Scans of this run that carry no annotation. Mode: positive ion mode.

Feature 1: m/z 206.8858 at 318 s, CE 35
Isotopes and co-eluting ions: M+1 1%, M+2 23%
strong (>30%): 122.870

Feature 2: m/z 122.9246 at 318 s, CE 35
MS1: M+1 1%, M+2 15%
strong (>30%): 80.005 106.110
medium (5-30%): 76.024 95.085 104.061

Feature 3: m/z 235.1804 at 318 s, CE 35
strong (>30%): 86.063
weak (<5%): 87.088

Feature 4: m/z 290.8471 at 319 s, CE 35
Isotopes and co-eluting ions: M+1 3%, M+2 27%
strong (>30%): 206.833

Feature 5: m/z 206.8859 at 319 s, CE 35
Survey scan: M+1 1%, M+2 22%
strong (>30%): 122.902

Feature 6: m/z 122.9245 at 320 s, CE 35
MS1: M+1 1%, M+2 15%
strong (>30%): 56.758 105.948
medium (5-30%): 94.026

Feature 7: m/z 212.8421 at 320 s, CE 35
strong (>30%): 195.128 196.121
medium (5-30%): 126.983 193.229
weak (<5%): 181.160

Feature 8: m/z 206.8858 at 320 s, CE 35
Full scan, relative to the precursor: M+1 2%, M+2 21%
strong (>30%): 123.028

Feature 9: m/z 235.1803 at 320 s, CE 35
strong (>30%): 86.052
medium (5-30%): 87.066

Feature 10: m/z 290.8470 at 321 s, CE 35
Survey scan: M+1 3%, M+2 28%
strong (>30%): 206.850

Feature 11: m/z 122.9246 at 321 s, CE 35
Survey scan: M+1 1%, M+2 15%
strong (>30%): 95.100

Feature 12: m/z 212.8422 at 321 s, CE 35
strong (>30%): 196.166
medium (5-30%): 127.007 142.075 195.053

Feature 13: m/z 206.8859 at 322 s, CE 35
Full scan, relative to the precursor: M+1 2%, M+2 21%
strong (>30%): 123.005

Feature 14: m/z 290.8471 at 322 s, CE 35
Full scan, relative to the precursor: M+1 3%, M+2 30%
strong (>30%): 206.860

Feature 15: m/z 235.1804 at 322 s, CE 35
strong (>30%): 86.062

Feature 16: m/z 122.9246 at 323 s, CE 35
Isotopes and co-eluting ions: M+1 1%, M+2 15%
strong (>30%): 78.799 94.925

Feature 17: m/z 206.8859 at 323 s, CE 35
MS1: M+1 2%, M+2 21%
strong (>30%): 122.869

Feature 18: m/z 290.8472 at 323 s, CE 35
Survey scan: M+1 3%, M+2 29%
strong (>30%): 206.847
weak (<5%): 122.908

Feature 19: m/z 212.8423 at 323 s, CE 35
strong (>30%): 196.152
weak (<5%): 126.885

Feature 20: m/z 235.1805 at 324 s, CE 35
strong (>30%): 86.051

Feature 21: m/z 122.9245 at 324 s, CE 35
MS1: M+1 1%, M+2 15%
strong (>30%): 78.171 116.970

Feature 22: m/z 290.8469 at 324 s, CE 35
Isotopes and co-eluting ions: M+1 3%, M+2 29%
strong (>30%): 206.863

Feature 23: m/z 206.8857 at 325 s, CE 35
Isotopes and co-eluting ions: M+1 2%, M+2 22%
strong (>30%): 122.899

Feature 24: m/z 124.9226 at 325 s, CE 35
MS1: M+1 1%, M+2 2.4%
strong (>30%): 85.032 92.123 102.890
medium (5-30%): 79.018 98.063 105.989 118.159

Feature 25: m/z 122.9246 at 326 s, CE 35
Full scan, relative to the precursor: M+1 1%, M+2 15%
strong (>30%): 105.134

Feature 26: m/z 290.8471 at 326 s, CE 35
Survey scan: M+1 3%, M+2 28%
strong (>30%): 206.803
weak (<5%): 122.979

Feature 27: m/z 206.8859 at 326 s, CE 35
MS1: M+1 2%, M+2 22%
strong (>30%): 122.904

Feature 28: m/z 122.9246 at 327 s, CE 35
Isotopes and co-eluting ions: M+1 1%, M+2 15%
strong (>30%): 78.093 83.875 85.044 95.012 117.038

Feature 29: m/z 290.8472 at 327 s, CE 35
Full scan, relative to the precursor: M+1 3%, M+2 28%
strong (>30%): 206.882
weak (<5%): 122.908

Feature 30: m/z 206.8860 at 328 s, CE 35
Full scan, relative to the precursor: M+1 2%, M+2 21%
strong (>30%): 122.884

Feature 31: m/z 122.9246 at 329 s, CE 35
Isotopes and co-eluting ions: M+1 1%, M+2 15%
strong (>30%): 78.066
medium (5-30%): 68.089 78.989 104.091

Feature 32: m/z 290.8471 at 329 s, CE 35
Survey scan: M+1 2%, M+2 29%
strong (>30%): 206.839
weak (<5%): 123.023

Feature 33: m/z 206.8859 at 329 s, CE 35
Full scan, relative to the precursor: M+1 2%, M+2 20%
strong (>30%): 122.903

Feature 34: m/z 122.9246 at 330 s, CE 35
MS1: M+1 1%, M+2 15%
strong (>30%): 92.033
medium (5-30%): 78.113 84.118 85.045 106.117
weak (<5%): 67.050

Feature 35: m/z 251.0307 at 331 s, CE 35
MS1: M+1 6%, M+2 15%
strong (>30%): 190.989 209.104
medium (5-30%): 118.905 233.950

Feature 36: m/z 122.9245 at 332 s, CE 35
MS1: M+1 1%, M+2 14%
strong (>30%): 92.103
medium (5-30%): 78.110 84.098 117.120

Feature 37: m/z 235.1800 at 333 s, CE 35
strong (>30%): 86.067
medium (5-30%): 87.084

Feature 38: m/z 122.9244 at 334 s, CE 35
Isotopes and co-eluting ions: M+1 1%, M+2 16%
strong (>30%): 95.153
medium (5-30%): 79.901 104.997 106.149

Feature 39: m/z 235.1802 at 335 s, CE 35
strong (>30%): 86.038
medium (5-30%): 87.049

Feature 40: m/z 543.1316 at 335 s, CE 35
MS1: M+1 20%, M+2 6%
strong (>30%): 339.061 367.124 509.891 510.724
medium (5-30%): 175.088 369.009 370.942 375.003 378.829 382.111 386.878 454.157 458.678 482.743 497.890 498.770 526.074 526.770

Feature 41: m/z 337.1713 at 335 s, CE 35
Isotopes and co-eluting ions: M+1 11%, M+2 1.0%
strong (>30%): 175.001 257.136 319.106
medium (5-30%): 112.005 114.077 157.038 158.089 173.156 209.247 217.075 239.175 242.180 247.094 253.995 258.148 260.207 301.087 320.184

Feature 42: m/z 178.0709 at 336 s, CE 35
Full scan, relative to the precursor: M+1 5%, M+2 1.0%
strong (>30%): 160.040
medium (5-30%): 132.069 142.123 161.042
weak (<5%): 114.118

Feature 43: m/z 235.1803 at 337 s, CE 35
strong (>30%): 86.076
medium (5-30%): 87.174

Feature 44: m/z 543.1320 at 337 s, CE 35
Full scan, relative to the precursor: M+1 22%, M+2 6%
strong (>30%): 327.394 483.203
medium (5-30%): 380.991 525.229

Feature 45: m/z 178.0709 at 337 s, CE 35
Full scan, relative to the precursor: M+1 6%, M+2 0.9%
strong (>30%): 160.070
medium (5-30%): 114.035 132.081 142.132 161.052

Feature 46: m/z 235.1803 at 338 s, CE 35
strong (>30%): 86.050

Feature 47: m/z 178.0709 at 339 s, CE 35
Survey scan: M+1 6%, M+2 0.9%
strong (>30%): 160.004
medium (5-30%): 161.058
weak (<5%): 114.043 132.066 142.101

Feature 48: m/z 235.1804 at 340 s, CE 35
strong (>30%): 86.051

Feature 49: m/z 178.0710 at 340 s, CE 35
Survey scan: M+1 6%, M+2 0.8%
strong (>30%): 160.045
medium (5-30%): 132.038 141.999 161.050
weak (<5%): 114.031

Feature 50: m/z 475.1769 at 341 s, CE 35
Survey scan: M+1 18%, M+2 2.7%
strong (>30%): 175.100 243.286 294.930 315.242 331.370 337.310 341.867 342.889 362.944 457.068
medium (5-30%): 162.869 202.908 304.028 339.004 360.002 376.295 405.980 429.311

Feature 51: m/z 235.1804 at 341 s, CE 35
strong (>30%): 86.051

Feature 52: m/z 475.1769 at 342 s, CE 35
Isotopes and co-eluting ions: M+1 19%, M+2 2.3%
strong (>30%): 337.090 368.919 377.137 384.867 428.291 452.203 467.321
medium (5-30%): 162.175 175.018 214.081 295.268 296.206 311.993 376.263 406.404 428.960 439.307 457.967

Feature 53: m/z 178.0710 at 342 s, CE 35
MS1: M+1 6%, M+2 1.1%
strong (>30%): 160.017
medium (5-30%): 132.029 161.093
weak (<5%): 114.076 142.099

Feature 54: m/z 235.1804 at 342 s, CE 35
strong (>30%): 86.062

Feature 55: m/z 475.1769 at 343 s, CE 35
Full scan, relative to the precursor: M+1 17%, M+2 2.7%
strong (>30%): 162.911 343.122
medium (5-30%): 145.104 150.108 180.821 199.058 248.888 289.091 295.795 306.884 313.128 322.017 341.065 368.361 407.299 415.396 429.749 457.330

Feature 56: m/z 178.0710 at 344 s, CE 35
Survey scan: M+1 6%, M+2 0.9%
strong (>30%): 160.024
medium (5-30%): 114.107 132.088 161.052
weak (<5%): 142.061

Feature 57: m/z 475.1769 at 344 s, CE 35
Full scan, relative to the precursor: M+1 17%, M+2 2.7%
strong (>30%): 163.033 181.045 296.072 324.853 342.968
medium (5-30%): 134.052 217.158 260.206 277.804 307.057 323.742 458.026

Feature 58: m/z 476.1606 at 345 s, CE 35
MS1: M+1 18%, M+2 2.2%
strong (>30%): 163.156 296.111 324.325 325.051 342.898
medium (5-30%): 134.120 145.160 180.937 216.100 307.146 342.081 458.115
weak (<5%): 216.974

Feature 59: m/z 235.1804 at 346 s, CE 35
strong (>30%): 86.054

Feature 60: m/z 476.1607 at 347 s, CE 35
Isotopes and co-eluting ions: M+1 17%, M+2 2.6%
strong (>30%): 163.009 324.963 342.815
medium (5-30%): 144.966 181.128 296.011 306.805 324.049 457.940

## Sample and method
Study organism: Cucurbita maxima
Acquired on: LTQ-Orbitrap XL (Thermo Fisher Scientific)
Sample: isolate: KDRI2022_SE67_CM0001; treatment: boiled; tissue: fruit
Title: LC-MS analysis of boiled squash
